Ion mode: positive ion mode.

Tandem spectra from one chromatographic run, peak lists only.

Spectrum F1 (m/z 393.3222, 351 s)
113.0725/56
123.0921/39
151.1095/56
168.1146/48
171.0162/46
177.1173/45
210.1174/50
282.2951/59
327.1184/42
333.1496/57
349.2950/100
391.2339/48
391.3538/43
393.3244/999

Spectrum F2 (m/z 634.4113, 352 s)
89.0597/433
154.0876/343
175.1124/219
177.1113/227
221.1342/299
242.1610/245
251.0934/236
307.2649/263
454.3544/999
455.3585/370
472.3617/294
616.4020/339
631.3819/268
631.4810/232

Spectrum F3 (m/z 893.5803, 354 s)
221.1448/10
291.1623/9
307.2683/18
325.3220/62
595.3327/14
779.4675/29
780.4740/18
795.5334/10
889.4415/11
889.6287/40
890.5788/11
890.6310/11
891.4979/11
893.5803/999

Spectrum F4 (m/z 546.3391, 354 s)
89.0585/124
95.0835/57
97.1009/75
245.1361/69
307.2629/296
309.1924/67
357.2305/86
397.2203/53
526.3394/71
527.3258/58
543.3262/186
543.8359/203
544.3411/178
546.3372/999

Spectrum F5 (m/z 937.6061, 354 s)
113.0979/7
184.0744/8
307.2654/12
308.2703/12
325.3195/57
458.2043/8
552.3365/7
823.4991/21
899.6082/7
933.5715/7
933.6539/46
934.6543/13
935.6695/11
937.6075/999

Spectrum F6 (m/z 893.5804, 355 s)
133.0879/12
307.2601/7
308.2651/17
325.3224/18
710.4382/8
779.4804/16
780.5025/9
795.5547/8
889.4543/7
889.6273/37
890.6352/20
891.4988/10
891.6385/9
893.5793/999

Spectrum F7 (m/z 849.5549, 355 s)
177.1145/9
184.0752/13
227.1225/9
307.2610/23
325.3213/58
393.3229/8
551.2988/14
735.4640/11
736.4419/10
845.5284/10
845.6184/21
846.5126/9
846.6013/12
849.5525/999

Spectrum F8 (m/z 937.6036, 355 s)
177.1095/11
307.2621/42
325.3233/50
326.3217/12
433.2058/12
725.4122/11
823.4963/15
933.5851/19
933.6506/36
934.5506/14
934.6710/35
935.5911/19
935.6684/24
937.6064/999

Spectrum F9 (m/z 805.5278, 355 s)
307.2620/24
325.3222/38
326.3245/12
393.3232/13
433.1911/14
471.2305/13
691.4202/14
801.4255/13
801.4977/17
801.5819/32
802.5501/12
803.4506/15
803.4872/13
805.5287/999

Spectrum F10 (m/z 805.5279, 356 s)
177.1089/17
221.1383/12
307.2582/24
308.2632/23
325.3192/43
434.1988/13
507.2664/20
636.8688/14
691.4088/17
801.4673/12
802.5339/14
803.4410/14
803.4723/13
805.5276/999

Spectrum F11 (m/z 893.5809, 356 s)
89.0575/11
137.0915/11
184.0736/12
307.2569/24
308.2641/9
325.3173/35
326.3287/18
398.3216/9
557.3606/11
710.9399/9
780.4570/9
889.5634/12
889.6270/46
893.5796/999

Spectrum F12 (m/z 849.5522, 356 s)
89.0601/11
97.1052/11
184.0752/12
307.2594/9
308.2667/14
325.3200/39
326.3215/17
666.9160/14
735.4490/14
736.4600/12
845.5934/17
846.5972/28
847.5142/14
849.5551/999

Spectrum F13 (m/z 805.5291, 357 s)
89.0608/22
133.0869/20
325.3203/77
326.3300/20
415.1855/32
434.1932/18
451.2041/26
691.4294/26
755.4018/23
801.4844/29
801.5789/27
802.4732/22
803.5066/26
805.5269/999

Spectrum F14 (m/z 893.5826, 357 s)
271.2447/13
325.3192/37
388.3073/13
552.4012/16
556.2621/18
595.3512/16
710.4305/29
727.4266/13
759.8947/12
779.4631/19
889.6296/27
890.6176/24
891.5515/19
893.5798/999

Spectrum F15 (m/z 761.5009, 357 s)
89.0583/34
133.0851/40
221.1417/29
245.1568/20
307.2695/31
325.3210/66
419.1680/21
463.2587/23
755.3920/26
757.4628/28
757.5493/23
758.5043/24
759.4075/29
761.5024/999

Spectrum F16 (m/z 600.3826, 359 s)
85.1013/79
89.0586/101
133.0844/108
177.1122/66
199.1280/65
210.1163/36
221.1371/68
505.2890/40
589.3871/58
589.8890/37
597.3710/98
597.8990/140
598.3947/81
600.3766/999

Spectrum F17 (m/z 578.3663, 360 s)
87.0450/38
89.0593/105
133.0844/160
155.0988/44
166.0878/42
177.1134/135
199.1258/36
221.1369/97
567.3678/50
567.8776/45
575.3567/123
575.8876/87
576.3896/118
578.3627/999

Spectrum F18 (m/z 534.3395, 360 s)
80.0547/41
89.0593/154
99.1182/43
133.0849/167
155.1009/28
177.1115/102
221.1390/43
225.0900/27
378.3467/122
523.3455/43
531.3294/69
531.8279/47
532.3588/100
534.3368/999

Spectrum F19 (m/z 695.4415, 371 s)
87.0441/20
89.0589/49
133.0852/80
146.0937/21
177.1116/52
221.1360/31
243.1505/29
265.1653/36
684.4423/24
684.9549/53
692.4335/24
692.9586/123
693.4735/579
695.4371/999

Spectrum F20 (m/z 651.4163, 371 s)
89.0600/91
117.0909/22
133.0847/94
155.0994/24
177.1111/83
188.1053/26
199.1258/39
221.1387/54
243.1520/26
640.4148/27
648.4053/58
648.9336/156
649.4445/469
651.4106/999

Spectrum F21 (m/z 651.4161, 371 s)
85.0999/28
89.0596/67
133.0854/79
155.0993/22
177.1107/87
199.1260/47
221.1391/65
243.1525/39
265.1637/20
640.4159/52
648.4054/60
648.9335/182
649.4467/345
651.4106/999

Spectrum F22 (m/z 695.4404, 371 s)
89.0596/57
133.0828/44
177.1116/81
199.1301/19
221.1367/38
309.1962/16
323.2294/18
345.2412/19
662.9332/22
684.4550/23
692.4232/27
692.9597/177
693.4706/355
695.4363/999

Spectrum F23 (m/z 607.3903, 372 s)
89.0592/102
99.1182/23
133.0854/79
155.0993/22
177.1111/92
221.1378/44
243.1510/25
265.1642/22
596.3919/35
596.8965/24
604.3750/83
604.9024/122
605.4151/208
607.3846/999

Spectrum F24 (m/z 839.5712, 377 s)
133.0851/6
184.0766/6
241.1479/5
538.8353/6
835.5111/7
835.5778/12
835.6211/14
836.5790/5
837.5591/47
839.5696/999

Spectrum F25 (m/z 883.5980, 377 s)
371.3201/6
372.3382/6
879.6459/18
880.6635/10
881.5869/24
883.5972/999

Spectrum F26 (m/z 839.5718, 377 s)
835.6260/14
836.6293/6
837.5533/41
839.5701/999

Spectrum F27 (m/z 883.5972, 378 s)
131.0721/5
879.6001/5
879.6482/17
880.6465/11
881.5804/21
883.5968/999

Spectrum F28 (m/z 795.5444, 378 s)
133.0844/7
177.1103/5
393.3017/5
420.3214/5
791.5956/14
792.5592/9
792.6049/9
793.5297/56
795.5434/999

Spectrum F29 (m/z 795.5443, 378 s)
89.0557/8
133.0852/7
791.5877/17
792.5944/16
793.5312/53
795.5437/999

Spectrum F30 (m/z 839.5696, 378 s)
89.0619/7
133.0872/8
184.0709/7
835.6141/17
836.6257/13
837.5527/36
839.5688/999

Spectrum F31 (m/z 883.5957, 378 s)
133.0862/9
879.6384/23
880.6445/8
881.5843/15
883.5961/999

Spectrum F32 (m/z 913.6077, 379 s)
89.0602/7
909.6558/31
910.6470/15
913.6063/999

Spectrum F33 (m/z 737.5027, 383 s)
737.5023/999

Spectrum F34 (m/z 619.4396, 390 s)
540.0046/9
619.4395/999

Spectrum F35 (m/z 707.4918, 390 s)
368.3292/7
707.4921/999

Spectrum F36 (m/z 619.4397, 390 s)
540.0076/7
619.4395/999

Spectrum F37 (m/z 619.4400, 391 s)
540.0056/5
619.4398/999

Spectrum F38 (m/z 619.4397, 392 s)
540.0021/8
619.4395/999

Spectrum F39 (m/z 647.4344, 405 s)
270.3168/29
279.1729/20
340.2256/21
369.0401/18
369.3097/43
391.2931/21
392.2954/19
407.2574/20
417.2305/23
419.2246/29
463.8329/18
644.4138/50
645.4768/19
647.4327/999

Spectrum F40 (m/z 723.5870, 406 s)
353.3558/54
355.2813/999
356.2853/220
391.2927/43
392.3001/28
721.5029/132

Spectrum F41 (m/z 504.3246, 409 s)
89.0553/82
133.0849/109
139.1166/60
159.1213/69
166.0889/62
177.1111/95
221.1402/66
241.1330/111
282.2820/129
443.3430/110
501.3751/864
502.2989/66
502.3735/480
504.3262/999

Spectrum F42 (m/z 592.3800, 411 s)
133.0855/30
177.1099/42
221.1387/56
243.1467/29
248.1783/19
308.2215/23
581.3890/48
581.8813/30
589.4282/568
589.9016/62
590.3617/34
590.4258/273
590.5286/32
592.3801/999

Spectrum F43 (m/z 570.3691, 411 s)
89.0596/27
133.0851/63
155.0970/28
177.1110/39
199.1232/25
221.1381/18
371.2280/19
418.3392/22
553.4242/23
567.3774/37
567.4419/28
567.9009/30
568.3911/38
570.3680/999

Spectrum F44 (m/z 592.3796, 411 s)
89.0627/66
133.0852/30
177.1129/54
210.1154/32
282.2861/45
411.3638/33
581.8990/31
589.4272/673
589.8744/46
589.9130/61
590.3853/83
590.4294/342
590.8771/26
592.3785/999

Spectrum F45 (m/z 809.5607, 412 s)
230.1236/8
275.1741/8
355.2721/17
417.3062/10
434.3066/9
493.3388/11
790.5423/10
805.4631/16
805.5068/15
805.5989/23
806.5092/13
806.6074/9
807.5323/20
809.5613/999

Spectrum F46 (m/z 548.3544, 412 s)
89.0605/28
133.0851/34
155.0973/15
177.1130/49
188.0993/17
221.1366/19
393.3401/23
439.2561/13
537.3672/39
545.3455/60
545.4003/231
545.8739/24
546.4054/91
548.3530/999

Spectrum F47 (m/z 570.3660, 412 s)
89.0604/55
133.0842/45
144.0764/26
177.1123/41
188.1027/23
221.1349/23
276.1606/27
298.1722/29
559.3843/31
559.8711/36
567.3636/34
567.8920/37
568.3918/80
570.3660/999

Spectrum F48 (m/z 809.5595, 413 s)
282.2881/13
355.2810/15
421.3315/12
437.2429/12
437.3549/10
789.5801/10
805.5155/14
805.6050/12
806.5526/13
806.6060/17
807.4587/14
807.5220/19
807.5945/12
809.5617/999

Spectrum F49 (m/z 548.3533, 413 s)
85.0997/20
89.0601/21
133.0834/66
155.1008/16
166.0906/18
177.1124/23
393.3451/38
439.2549/22
537.3641/24
545.4019/301
545.8715/43
546.3453/45
546.4070/128
548.3518/999

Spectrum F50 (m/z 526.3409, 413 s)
89.0596/51
133.0853/76
166.0890/24
177.1110/52
210.1182/22
254.1425/27
310.3140/72
371.3629/42
417.2328/29
515.3394/23
523.3370/24
523.8355/44
524.4420/35
526.3392/999

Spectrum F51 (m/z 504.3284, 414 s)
89.0591/65
102.0671/21
124.0821/18
133.0841/50
155.0988/20
177.1127/35
210.1181/16
493.3358/26
493.8364/22
501.3195/32
501.3739/130
501.8196/23
502.3822/42
504.3270/999

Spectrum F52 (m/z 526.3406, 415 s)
85.0998/22
89.0595/37
133.0841/49
177.1120/38
310.3084/23
371.3576/29
515.8520/25
523.3348/30
523.8343/22
524.3374/28
524.3697/31
524.4425/22
524.8396/27
526.3408/999

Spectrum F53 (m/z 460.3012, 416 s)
89.0607/53
102.0682/25
133.0851/83
155.0980/26
166.0857/16
177.1113/52
221.1371/28
351.2007/15
439.3637/16
457.2926/39
457.3495/61
457.7941/25
458.3520/30
460.3016/999

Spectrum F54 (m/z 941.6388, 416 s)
937.6860/16
938.6891/12
939.6176/6
941.6384/999

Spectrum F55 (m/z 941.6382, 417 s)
89.0587/7
133.0880/9
177.1114/5
615.4196/10
937.6825/23
938.6907/11
941.6381/999

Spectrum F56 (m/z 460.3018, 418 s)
85.1028/12
89.0584/70
133.0860/39
155.1023/11
177.1114/49
188.1020/19
199.1269/11
351.2009/17
457.2957/34
457.3479/50
457.7905/54
458.2922/14
458.3489/28
460.3009/999

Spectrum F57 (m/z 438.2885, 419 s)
80.0539/42
89.0597/120
102.0683/43
124.0806/26
133.0852/120
177.1102/42
199.1266/20
221.1402/35
435.2762/39
435.3558/77
435.7823/63
436.2808/35
436.3602/98
438.2883/999

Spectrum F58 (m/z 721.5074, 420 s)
721.5079/999

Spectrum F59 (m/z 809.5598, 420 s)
805.6061/8
809.5599/999

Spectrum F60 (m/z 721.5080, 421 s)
718.5588/6
721.5074/999

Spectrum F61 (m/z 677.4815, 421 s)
677.4813/999

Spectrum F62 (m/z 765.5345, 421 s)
761.5875/8
765.5339/999

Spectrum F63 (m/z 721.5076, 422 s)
721.5073/999

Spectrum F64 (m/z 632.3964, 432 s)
89.0587/101
133.0854/119
166.0901/48
177.1097/53
188.1047/59
210.1178/60
221.1413/47
232.1288/38
625.0686/52
628.9102/78
629.4026/39
630.4062/163
630.7397/85
632.3937/999

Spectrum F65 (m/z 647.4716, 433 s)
89.0611/17
97.1020/19
124.0808/16
133.0858/31
166.0903/20
177.1088/39
184.0731/27
347.3199/19
644.4478/25
645.0837/40
645.4185/50
645.4602/35
645.7563/27
647.4708/999

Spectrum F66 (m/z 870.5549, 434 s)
89.0572/19
133.0854/34
177.1083/13
221.1353/14
283.2652/47
333.1867/13
446.3342/70
838.0450/18
866.5554/16
867.5479/30
867.5960/48
868.0710/114
868.5754/170
870.5527/999

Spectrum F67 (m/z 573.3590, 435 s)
89.0587/80
133.0842/89
144.0770/38
146.0937/34
155.0986/24
166.0900/32
177.1120/62
188.1015/42
232.1275/44
254.1438/33
571.3517/64
571.4150/25
571.6913/63
573.3564/999

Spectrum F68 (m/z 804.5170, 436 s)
89.0598/18
133.0876/22
177.1127/23
184.0716/19
221.1367/23
283.2635/73
284.2644/11
309.1875/15
313.3131/11
794.0231/12
801.5008/13
802.0322/113
802.5398/122
804.5129/999

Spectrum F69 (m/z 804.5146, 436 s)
89.0601/24
133.0849/22
177.1101/18
221.1385/17
243.1481/10
283.2627/30
313.3119/13
551.2969/8
772.0092/8
793.5208/11
801.5063/14
802.0346/154
802.5371/124
804.5128/999

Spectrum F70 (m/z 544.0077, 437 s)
89.0587/76
102.0682/29
124.0814/33
133.0852/109
144.0776/53
146.0963/30
166.0901/73
177.1112/78
188.1032/46
540.8594/45
541.3560/31
541.9995/57
542.3397/51
544.0049/999

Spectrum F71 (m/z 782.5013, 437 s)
89.0591/24
133.0845/30
177.1113/26
221.1375/20
265.1657/8
283.2631/33
309.1908/9
313.3066/10
771.5093/13
779.4933/22
779.5490/39
780.0216/142
780.5261/140
782.4998/999

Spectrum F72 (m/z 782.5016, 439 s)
89.0596/31
133.0851/24
177.1120/25
221.1395/23
283.2635/33
391.2893/13
419.3230/38
749.9939/14
771.5060/13
779.4843/17
779.5505/52
780.0192/129
780.5266/138
782.5002/999

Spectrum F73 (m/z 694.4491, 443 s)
89.0599/34
133.0848/29
177.1105/38
221.1380/30
243.1502/16
265.1647/16
283.2620/16
683.4633/18
683.9622/17
691.4327/22
691.4957/40
691.9697/134
692.4729/113
694.4477/999

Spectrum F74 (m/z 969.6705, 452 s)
523.3624/5
965.7203/20
966.7238/11
969.6699/999

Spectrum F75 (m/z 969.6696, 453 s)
89.0603/7
523.3545/9
965.7123/39
966.7078/7
967.6924/10
969.6703/999

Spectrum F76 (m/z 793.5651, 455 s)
184.0739/6
789.5012/8
789.6083/16
790.0084/16
790.5128/12
791.5341/10
793.5646/999

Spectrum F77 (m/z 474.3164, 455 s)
89.0602/50
133.0833/46
178.1175/19
217.1446/17
309.2774/35
313.2711/22
351.2036/20
351.6998/14
455.3621/21
459.3810/23
463.3303/13
471.3074/26
472.3680/13
474.3171/999

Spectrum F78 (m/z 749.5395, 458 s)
749.5386/999

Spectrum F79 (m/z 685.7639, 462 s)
89.0590/129
117.0893/23
133.0870/78
177.1125/70
188.1072/37
232.1304/31
377.2207/27
671.4211/26
678.4299/42
682.4561/32
683.5317/127
683.7769/161
684.1097/201
685.7632/999

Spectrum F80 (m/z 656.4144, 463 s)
85.1001/21
89.0592/83
117.0897/20
133.0866/74
166.0905/54
177.1137/25
188.1037/21
232.1299/24
639.5054/30
653.4590/29
654.4244/140
654.5093/24
654.7615/99
656.4128/999

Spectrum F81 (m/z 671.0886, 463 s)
89.0589/31
133.0853/55
177.1117/34
265.1551/16
349.1836/17
358.2699/19
656.0802/28
656.4218/29
663.7693/16
664.0895/20
668.4515/21
669.0994/91
669.4302/110
671.0884/999

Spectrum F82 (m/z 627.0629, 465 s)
89.0582/50
117.0905/20
133.0864/68
166.0900/45
177.1131/41
210.1140/26
232.1276/22
276.1546/22
619.4001/28
619.7304/32
624.0359/51
625.0765/144
625.4088/120
627.0616/999

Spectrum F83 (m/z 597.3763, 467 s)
89.0590/86
102.0677/16
133.0853/58
166.0887/18
177.1135/47
188.1029/28
210.1176/24
221.1351/20
232.1301/23
590.0469/34
590.3851/21
595.3722/25
595.7175/53
597.3754/999

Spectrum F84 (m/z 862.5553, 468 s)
89.0595/14
133.0847/23
177.1114/17
221.1357/14
265.1650/9
311.2914/10
829.5504/12
830.0493/10
830.5574/8
851.5688/10
859.5504/11
860.0798/119
860.5792/139
862.5538/999

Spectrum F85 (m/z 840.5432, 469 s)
89.0595/12
133.0845/20
177.1115/22
221.1380/10
265.1624/7
341.3412/7
807.5344/9
808.0392/8
830.0455/8
836.5809/123
837.5822/53
838.0626/121
838.5674/129
840.5419/999

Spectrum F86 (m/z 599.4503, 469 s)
80.0533/14
89.0599/38
133.0873/13
144.0758/17
166.0912/12
177.1113/29
188.1075/14
210.1158/15
221.1386/14
596.3941/15
597.3752/529
597.7112/521
599.4494/999

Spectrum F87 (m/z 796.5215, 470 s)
89.0592/24
117.0901/12
133.0851/48
177.1122/21
199.1262/11
221.1373/16
265.1617/11
309.1884/10
341.3401/12
792.5535/104
793.5571/55
794.0381/76
794.5388/88
796.5161/999

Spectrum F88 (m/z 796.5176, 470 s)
89.0596/21
133.0854/30
177.1124/26
199.1252/11
221.1386/18
243.1517/11
265.1647/10
763.5154/9
785.5276/9
792.5529/130
793.5553/58
794.0382/127
794.5413/144
796.5162/999

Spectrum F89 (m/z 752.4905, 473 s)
89.0597/23
133.0850/29
177.1118/25
199.1258/13
221.1383/24
243.1523/11
719.4884/12
741.5008/11
741.9992/11
748.5269/84
749.5278/51
750.0098/125
750.5140/129
752.4895/999

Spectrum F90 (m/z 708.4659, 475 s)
89.0590/24
133.0854/40
177.1114/34
199.1253/13
221.1378/23
243.1524/11
265.1653/15
697.4724/13
697.9731/13
704.5015/35
705.5020/45
705.9858/115
706.4885/100
708.4636/999

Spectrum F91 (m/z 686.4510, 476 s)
89.0594/34
133.0853/41
177.1115/35
199.1263/20
221.1371/28
243.1503/13
265.1642/16
653.4435/10
653.9448/13
675.4597/19
675.9626/15
683.9722/96
684.4738/87
686.4501/999
